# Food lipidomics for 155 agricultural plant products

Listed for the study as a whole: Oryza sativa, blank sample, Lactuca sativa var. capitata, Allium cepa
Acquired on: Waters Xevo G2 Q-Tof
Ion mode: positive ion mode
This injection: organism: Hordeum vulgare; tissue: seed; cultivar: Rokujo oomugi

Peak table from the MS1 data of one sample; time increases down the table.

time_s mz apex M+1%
402 157.087 8.5e2 -
402 836.736 7.3e2 -
402 166.955 6.6e2 -
402 167.038 5.7e2 -
403 902.772 1.6e3 -
403 420.319 1.5e3 -
403 895.709 1.1e3 -
403 239.126 7.0e2 -
404 227.128 1.4e3 -
404 956.789 1.0e3 -
404 933.796 6.5e2 -
405 483.497 2.0e3 -
405 871.761 1.3e3 -
405 1051.827 1.3e3 48
405 193.146 1.3e3 -
405 917.821 8.9e2 -
405 931.819 8.7e2 -
405 875.765 8.4e2 -
405 959.802 7.1e2 -
405 911.685 6.2e2 -
405 338.340 5.8e2 -
406 427.376 1.5e3 -
406 183.099 1.1e3 -
406 215.125 8.9e2 -
406 920.737 7.5e2 -
406 399.348 6.5e2 -
406 919.759 9.2e2 -
406 773.275 8.3e2 -
406 444.407 6.4e2 -
406 901.781 6.3e2 -
406 123.079 5.8e2 -
407 939.773 1.5e3 74
408 904.783 2.0e3 -
408 729.653 1.5e3 -
408 733.610 1.5e3 -
408 315.253 1.2e3 -
409 1038.774 1.4e3 -
409 879.756 1.2e3 -
409 872.763 1.0e3 -
409 976.817 1.0e3 -
409 170.103 8.5e2 -
409 729.640 8.0e2 -
410 871.744 1.8e3 -
410 873.737 1.1e3 -
410 1018.872 8.8e2 -
410 119.089 8.6e2 -
410 246.171 7.6e2 -
412 1004.849 1.8e3 -
412 1005.867 1.8e3 28
412 958.806 1.5e3 -
412 399.342 1.3e3 -
412 972.822 9.4e2 -
412 267.152 5.9e2 -
414 959.813 1.9e3 -
414 951.779 1.7e3 81
414 572.545 6.1e2 -
414 517.293 5.9e2 -
416 195.126 8.9e2 -
416 878.761 7.2e2 -
418 935.704 1.7e3 -
418 917.696 9.7e2 -
418 444.405 8.0e2 -
419 920.738 2.1e3 25
419 880.765 1.4e3 -
420 891.695 1.4e3 -
420 151.095 7.7e2 -
420 269.248 6.2e2 -
421 139.078 5.8e2 -
421 861.760 5.8e2 -
422 487.447 1.3e3 -
422 1009.812 1.3e3 -
422 253.142 6.4e2 -
423 399.354 1.2e3 -
423 183.103 1.1e3 -
423 153.091 5.7e2 -
425 941.788 9.8e2 -
425 708.650 9.1e2 -
425 673.594 7.0e2 -
425 201.111 6.2e2 -
425 260.152 6.0e2 -
426 1056.768 1.9e3 -
426 936.819 1.6e3 -
426 934.822 1.3e3 66
426 1078.863 6.5e2 -
427 893.812 1.9e3 -
427 879.786 1.5e3 -
427 980.850 1.2e3 -
427 674.594 6.5e2 -
429 926.777 1.3e3 -
429 420.310 1.2e3 -
429 1006.871 8.6e2 -
429 813.662 7.4e2 -
429 393.294 6.1e2 -
432 1062.850 1.3e3 100
432 933.692 1.3e3 -
432 937.739 7.3e2 -
432 197.117 6.8e2 -
433 855.756 1.3e3 -
433 911.706 1.3e3 -
433 856.745 1.2e3 -
